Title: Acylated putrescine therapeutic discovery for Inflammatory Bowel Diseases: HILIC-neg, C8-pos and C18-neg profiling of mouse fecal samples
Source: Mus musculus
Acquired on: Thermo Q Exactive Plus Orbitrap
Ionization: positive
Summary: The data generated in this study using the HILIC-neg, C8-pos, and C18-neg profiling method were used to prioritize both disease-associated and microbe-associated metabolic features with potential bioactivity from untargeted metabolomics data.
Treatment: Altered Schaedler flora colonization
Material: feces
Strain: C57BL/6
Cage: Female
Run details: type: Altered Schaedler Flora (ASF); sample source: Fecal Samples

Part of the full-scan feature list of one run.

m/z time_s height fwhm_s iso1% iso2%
364.187 42 3.3e5 4 - -
364.223 42 3.2e5 4 - -
348.155 42 3.0e5 4 - -
515.316 42 2.9e5 3 - -
425.239 42 2.9e5 4 - -
302.208 42 2.9e5 3 - -
318.264 42 2.9e5 3 - -
512.271 42 2.8e5 2 - -
264.217 42 2.8e5 4 - -
649.276 42 2.8e5 2 - -
385.220 42 2.8e5 3 - -
285.145 42 2.8e5 9 - -
497.305 42 2.7e5 3 - -
265.144 42 2.6e5 3 - -
354.214 42 2.6e5 3 - -
598.335 42 2.6e5 3 - -
348.177 42 2.5e5 3 - -
460.277 42 2.5e5 3 - -
339.108 42 2.5e5 2 - -
308.160 42 2.5e5 4 - -
324.145 42 2.3e5 3 - -
245.137 42 2.3e5 3 - -
294.134 42 2.2e5 4 - -
400.184 42 2.2e5 3 - -
387.190 42 2.2e5 3 - -
280.166 42 2.1e5 8 - -
322.139 42 2.1e5 2 - -
280.118 42 2.1e5 4 - -
405.176 42 2.1e5 2 - -
377.171 42 2.0e5 3 - -
342.239 42 2.0e5 3 - -
314.171 42 2.0e5 3 - -
234.134 42 2.0e5 4 - -
525.269 42 2.0e5 3 - -
400.255 42 2.0e5 2 - -
346.187 42 1.9e5 5 - -
339.192 42 1.9e5 3 - -
451.255 42 1.9e5 4 - -
437.239 42 1.9e5 3 - -
335.172 42 1.9e5 3 - -
320.161 42 1.9e5 2 - -
334.296 42 1.9e5 2 - -
661.306 42 7.0e5 3 41 -
901.365 42 4.4e5 3 - -
515.286 42 4.4e5 3 - -
227.128 42 4.0e5 4 - -
568.314 42 3.8e5 3 - -
249.110 42 3.6e5 6 - -
903.379 42 3.4e5 3 - -
239.089 42 3.4e5 5 - -
294.101 42 3.3e5 7 - -
320.280 42 3.1e5 3 - -
381.213 42 3.1e5 3 - -
502.323 42 2.9e5 3 - -
348.202 42 2.8e5 3 - -
302.269 42 2.7e5 2 - -
395.229 42 2.7e5 3 - -
380.218 42 2.6e5 7 - -
267.113 42 2.5e5 2 - -
551.324 42 2.5e5 3 - -
432.157 42 2.4e5 3 - -
373.174 42 2.3e5 4 - -
569.294 42 2.3e5 4 - -
284.111 42 2.3e5 6 - -
380.181 42 2.3e5 4 - -
346.176 42 2.3e5 4 - -
334.186 42 2.2e5 4 - -
313.163 42 2.2e5 5 - -
400.221 42 2.2e5 4 - -
390.202 42 2.1e5 2 - -
597.289 42 2.0e5 1 - -
291.171 42 2.0e5 3 - -
277.117 42 1.9e5 6 - -
571.275 42 7.0e5 2 43 -
555.280 42 6.5e5 4 - -
251.126 42 4.6e5 6 - -
468.960 42 4.2e5 3 - -
295.165 42 3.5e5 8 - -
567.282 42 3.5e5 3 - -
585.293 42 3.3e5 5 - -
667.238 42 2.8e5 5 - -
591.303 42 2.8e5 3 - -
274.165 42 2.6e5 4 - -
287.147 42 2.5e5 3 - -
388.187 42 2.4e5 4 - -
304.138 42 2.3e5 3 - -
592.299 42 2.3e5 3 - -
442.266 42 2.2e5 4 - -
383.205 42 2.1e5 4 - -
392.229 42 2.1e5 5 - -
328.187 42 2.0e5 2 - -
621.313 43 1.1e6 4 43 -
273.124 43 7.2e5 4 - -
643.296 43 6.1e5 4 38 -
511.255 43 4.7e5 4 - -
414.270 43 3.0e5 3 - -
412.237 43 3.0e5 3 - -
584.309 43 2.9e5 3 - -
225.110 43 2.8e5 7 - -
271.115 43 2.6e5 5 - -
365.171 43 2.5e5 5 - -
651.361 43 2.5e5 3 - -
390.213 43 2.4e5 4 - -
478.263 43 2.3e5 3 - -
557.295 43 2.0e5 3 - -
434.228 43 2.0e5 4 - -
454.233 43 3.0e5 5 - -
318.191 43 2.3e5 4 - -
400.270 43 2.2e5 3 - -
295.116 43 2.1e5 5 - -
353.157 43 2.0e5 3 - -
267.159 43 1.9e5 4 - -
285.132 43 3.1e5 4 - -
472.313 43 2.6e5 3 - -
283.115 43 2.5e5 6 - -
241.105 43 2.4e5 6 - -
428.286 43 2.2e5 3 - -
242.175 43 1.9e5 3 - -
489.308 44 4.2e5 4 - -
603.302 44 3.9e5 3 - -
273.167 44 2.0e5 3 - -
329.158 44 2.0e5 4 - -
625.285 44 2.8e5 3 35 -
527.248 44 2.3e5 3 - -
251.185 44 3.3e5 5 - -
311.147 44 2.6e5 5 - -
244.191 44 2.4e5 3 - -
267.121 44 2.4e5 4 - -
367.210 45 2.5e5 5 - -
323.207 45 3.3e5 3 - -
238.141 45 3.6e5 3 - -
398.275 45 3.2e5 3 - -
527.159 45 2.7e5 5 - -
437.127 45 2.3e5 5 - -
252.157 45 2.1e5 3 - -
327.117 46 2.9e5 5 - -
365.106 46 2.3e5 5 - -
335.095 46 1.9e5 4 - -
460.221 46 6.5e5 6 28 -
363.069 46 2.7e5 6 - -
353.266 48 1.9e5 136 - -
252.045 57 3.7e5 134 - -
246.206 147 2.9e5 32 - -
450.157 147 2.7e5 136 - -
278.232 149 5.0e5 31 - -
413.121 150 2.2e5 7 24 -
476.195 153 3.8e5 5 - -
468.249 155 5.5e5 6 32 -
490.231 156 4.5e5 5 27 6
481.195 160 4.6e5 5 27 4
521.159 166 2.4e5 4 30 -
457.147 169 2.7e5 4 - -
430.211 170 3.4e5 7 21 -
439.198 170 3.2e5 4 24 -
237.075 174 1.1e6 162 - -
273.123 174 4.7e5 12 18 -
295.105 174 5.3e5 12 18 -
238.067 176 4.8e5 161 - -
689.268 177 2.4e5 4 40 12
639.324 179 8.7e5 8 34 9
306.264 180 5.0e5 5 22 -
533.297 180 4.0e5 10 - -
274.238 180 2.0e5 6 23 -
403.163 180 9.1e5 3 23 4
441.152 181 3.7e5 3 26 -
401.160 181 3.4e5 4 20 -
381.180 181 3.2e5 3 26 -
654.235 181 1.9e5 3 - -
469.245 182 3.5e5 4 27 -
843.358 182 2.3e5 3 48 20
873.369 182 1.0e6 3 57 14
535.276 182 3.1e5 6 32 -
479.158 183 7.4e5 4 27 6
549.292 185 7.9e5 6 32 -
598.336 185 3.6e5 5 - -
637.227 186 2.2e5 6 38 12
511.255 187 9.0e5 4 27 -
592.297 187 3.1e5 4 - -
901.364 187 4.6e5 4 57 -
667.237 188 5.0e5 6 37 11
455.217 188 3.5e5 4 29 -
233.078 188 2.4e5 8 - -
324.217 188 2.4e5 4 21 -
448.208 188 1.9e5 4 27 -
505.280 188 9.3e5 5 25 4
488.253 188 6.3e5 5 23 -
568.313 188 3.2e5 5 - -
477.200 188 3.0e5 3 28 -
272.089 188 2.3e5 4 15 -
665.221 188 2.1e5 3 38 -
410.254 189 2.9e5 3 20 -
621.313 190 6.6e5 5 38 8
414.270 190 2.9e5 6 17 -
334.186 190 4.3e5 7 15 -
477.271 191 4.6e5 4 24 -
339.142 191 2.2e5 7 18 -
227.125 192 2.4e5 7 - -
636.268 192 1.0e6 3 40 9
568.242 192 5.5e5 3 32 6
606.258 192 4.2e5 3 38 -
